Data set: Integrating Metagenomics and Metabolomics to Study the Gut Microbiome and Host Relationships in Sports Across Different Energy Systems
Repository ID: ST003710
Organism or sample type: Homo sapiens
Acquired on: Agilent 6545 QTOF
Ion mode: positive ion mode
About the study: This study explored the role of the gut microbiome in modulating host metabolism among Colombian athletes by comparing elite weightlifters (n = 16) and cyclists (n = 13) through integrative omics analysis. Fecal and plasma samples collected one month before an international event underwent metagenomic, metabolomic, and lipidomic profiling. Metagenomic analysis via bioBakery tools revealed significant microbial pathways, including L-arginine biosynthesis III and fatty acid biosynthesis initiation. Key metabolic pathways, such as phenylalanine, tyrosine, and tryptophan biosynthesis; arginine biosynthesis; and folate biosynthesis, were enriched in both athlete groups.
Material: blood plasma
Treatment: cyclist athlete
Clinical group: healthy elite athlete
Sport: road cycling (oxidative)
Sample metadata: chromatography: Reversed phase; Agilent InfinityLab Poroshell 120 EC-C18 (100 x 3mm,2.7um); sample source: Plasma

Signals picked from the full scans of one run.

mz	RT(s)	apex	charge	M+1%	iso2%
473.363	827	1.5e3	-	-	-
230.249	827	1.4e3	-	-	-
628.464	827	1.4e3	-	-	-
491.373	827	1.3e3	-	-	-
520.338	827	1.3e3	-	-	-
867.537	827	1.2e3	-	-	-
514.378	828	2.6e3	2	61	-
838.554	828	1.7e3	-	-	-
812.558	828	1.2e3	-	-	-
117.935	828	1.2e3	-	-	-
149.133	828	1.2e3	-	-	-
383.205	829	2.2e3	-	-	-
431.352	829	1.8e3	-	-	-
149.059	829	1.7e3	-	-	-
864.487	829	1.7e3	-	-	-
617.475	829	1.6e3	-	-	-
718.596	829	1.2e3	-	-	-
62.929	829	1.2e3	-	-	-
132.102	829	1.2e3	-	-	-
450.365	830	1.5e3	-	-	-
504.341	830	1.5e3	-	-	-
122.054	830	1.4e3	-	-	-
816.639	831	1.9e3	-	-	-
932.502	831	1.8e3	-	-	-
282.279	831	1.7e3	-	-	-
798.634	831	1.6e3	-	-	-
815.691	831	1.5e3	-	-	-
561.489	831	1.4e3	-	-	-
459.308	831	1.4e3	-	-	-
555.366	831	1.2e3	-	-	-
525.394	831	1.2e3	-	-	-
529.352	831	1.2e3	-	-	-
281.248	832	8.3e3	1	31	-
299.259	832	3.0e3	-	-	-
253.253	832	2.3e3	-	-	-
466.361	832	2.2e3	-	-	-
419.316	832	1.7e3	-	-	-
448.351	832	1.6e3	-	-	-
604.442	832	1.6e3	-	-	-
794.525	832	1.5e3	-	-	-
847.545	832	1.2e3	-	-	-
854.701	832	1.2e3	-	-	-
507.273	833	7.5e3	1	34	-
133.101	833	6.0e3	-	-	-
523.247	833	5.9e3	-	-	-
797.590	833	3.0e3	-	-	-
502.321	833	2.9e3	-	-	-
87.936	833	2.3e3	-	-	-
337.202	833	2.2e3	-	-	-
479.334	833	2.1e3	-	-	-
475.341	833	1.9e3	-	-	-
594.481	833	1.6e3	-	-	-
340.357	833	1.6e3	-	-	-
421.331	833	1.4e3	-	-	-
171.102	834	2.0e3	-	-	-
597.509	834	1.8e3	-	-	-
717.554	834	1.8e3	-	-	-
658.512	834	1.7e3	-	-	-
559.471	834	1.6e3	-	-	-
811.714	834	1.5e3	-	-	-
503.313	834	1.5e3	-	-	-
725.558	834	1.4e3	-	-	-
849.272	834	1.3e3	-	-	-
485.323	835	2.7e3	-	-	-
123.117	835	2.1e3	-	-	-
445.332	835	1.9e3	-	-	-
750.500	835	1.9e3	-	-	-
620.529	835	1.4e3	-	-	-
393.321	835	1.3e3	-	-	-
861.501	835	1.2e3	-	-	-
447.347	836	4.1e3	-	-	-
409.332	836	2.4e3	-	-	-
449.325	836	2.3e3	-	-	-
416.365	836	1.5e3	-	-	-
121.072	836	1.5e3	-	-	-
931.496	836	1.4e3	-	-	-
866.497	836	1.3e3	-	-	-
536.407	837	6.2e3	1	42	-
820.527	837	5.5e3	-	-	-
720.586	837	2.0e3	-	-	-
807.630	837	1.6e3	-	-	-
821.591	837	1.3e3	-	-	-
828.552	837	1.3e3	-	-	-
403.359	837	1.3e3	-	-	-
479.372	838	5.5e3	1	39	-
732.605	838	4.6e3	-	-	-
778.538	838	2.2e3	1	60	-
718.572	838	2.1e3	-	-	-
754.574	838	1.9e3	-	-	-
177.112	838	1.9e3	-	-	-
377.341	838	1.6e3	-	-	-
599.465	838	1.5e3	-	-	-
534.389	838	1.3e3	-	-	-
850.271	838	1.3e3	-	-	-
856.584	838	1.3e3	-	-	-
866.528	838	1.2e3	-	-	-
796.527	839	3.2e3	-	-	-
706.474	839	2.2e3	-	-	-
920.454	839	2.1e3	-	-	-
886.510	839	1.7e3	1	79	-
338.377	839	1.4e3	-	-	-
890.509	839	1.2e3	-	-	-
904.478	840	6.0e3	-	-	-
429.337	840	2.1e3	-	-	-
817.592	840	2.1e3	-	-	-
575.467	840	1.9e3	-	-	-
821.621	840	1.4e3	-	-	-
823.640	840	1.4e3	-	-	-
74.938	840	1.4e3	-	-	-
428.338	841	3.9e3	-	-	-
450.320	841	2.9e3	-	-	-
509.382	841	2.3e3	-	-	-
501.394	841	2.1e3	-	-	-
283.264	841	2.0e3	-	-	-
319.301	841	1.3e3	-	-	-
71.086	842	1.5e3	-	-	-
107.086	843	8.2e3	-	-	-
77.039	843	8.0e3	-	-	-
587.215	843	7.1e3	-	-	-
85.029	843	5.6e3	-	-	-
123.081	843	5.6e3	-	-	-
141.091	843	5.5e3	-	-	-
69.070	843	4.8e3	-	-	-
247.134	843	4.6e3	-	-	-
57.070	843	4.3e3	-	-	-
335.186	843	4.3e3	-	-	-
99.044	843	3.6e3	-	-	-
120.057	843	3.4e3	-	-	-
543.344	843	3.1e3	-	-	-
625.396	843	2.9e3	-	-	-
55.055	843	2.7e3	-	-	-
131.085	843	2.0e3	-	-	-
67.054	843	2.0e3	-	-	-
141.113	843	1.6e3	-	-	-
169.086	844	7.8e3	-	-	-
87.081	844	6.9e3	-	-	-
135.081	844	6.0e3	-	-	-
251.128	844	5.3e3	-	-	-
81.070	844	5.0e3	-	-	-
99.081	844	4.9e3	-	-	-
57.034	844	4.4e3	-	-	-
217.159	844	4.4e3	-	-	-
187.097	844	4.3e3	-	-	-
333.170	844	4.2e3	-	-	-
93.070	844	4.2e3	-	-	-
69.034	844	4.2e3	-	-	-
117.070	844	4.1e3	-	-	-
97.029	844	4.1e3	-	-	-
187.112	844	3.9e3	-	-	-
134.127	844	3.9e3	-	-	-
95.086	844	3.8e3	-	-	-
117.055	844	3.7e3	-	-	-
97.065	844	3.4e3	-	-	-
103.039	844	3.4e3	-	-	-
83.086	844	3.0e3	-	-	-
103.075	844	3.0e3	-	-	-
544.362	844	3.0e3	-	-	-
150.112	844	2.7e3	-	-	-
662.449	844	2.7e3	-	-	-
117.091	844	2.5e3	-	-	-
129.054	844	2.5e3	-	-	-
572.359	844	2.5e3	-	-	-
301.180	844	2.3e3	-	-	-
73.029	844	2.2e3	-	-	-
137.096	844	1.8e3	-	-	-
584.487	844	1.6e3	-	-	-
194.118	845	4.5e3	-	-	-
281.052	846	8.5e3	-	-	-
371.101	846	6.3e3	-	-	-
224.064	846	3.1e3	-	-	-
399.251	846	2.1e3	-	-	-
511.286	846	2.1e3	-	-	-
568.477	846	1.5e3	-	-	-
161.133	846	1.4e3	-	-	-
195.122	846	1.3e3	-	-	-
520.337	846	1.2e3	-	-	-
746.567	847	4.5e3	1	48	28
702.538	848	3.9e3	-	-	-
299.258	848	3.2e3	-	-	-
618.422	848	2.2e3	-	-	-
468.386	848	1.9e3	-	-	-
415.322	848	1.7e3	-	-	-
787.662	849	7.3e3	-	-	-
57.935	849	3.7e3	-	-	-
944.469	849	1.2e3	-	-	-
807.628	849	1.2e3	-	-	-
344.262	850	3.4e3	-	-	-
479.334	850	2.4e3	-	-	-
864.496	850	1.6e3	-	-	-
773.652	850	1.6e3	-	-	-
689.559	850	1.2e3	-	-	-
251.047	851	3.7e3	-	-	-
574.395	851	2.7e3	-	-	-
93.956	851	2.0e3	-	-	-
393.322	851	1.4e3	-	-	-
585.375	851	1.2e3	-	-	-
297.083	852	8.6e3	-	-	-
465.356	852	7.3e3	-	-	-
335.295	852	6.8e3	1	24	-
371.101	852	6.6e3	-	-	-
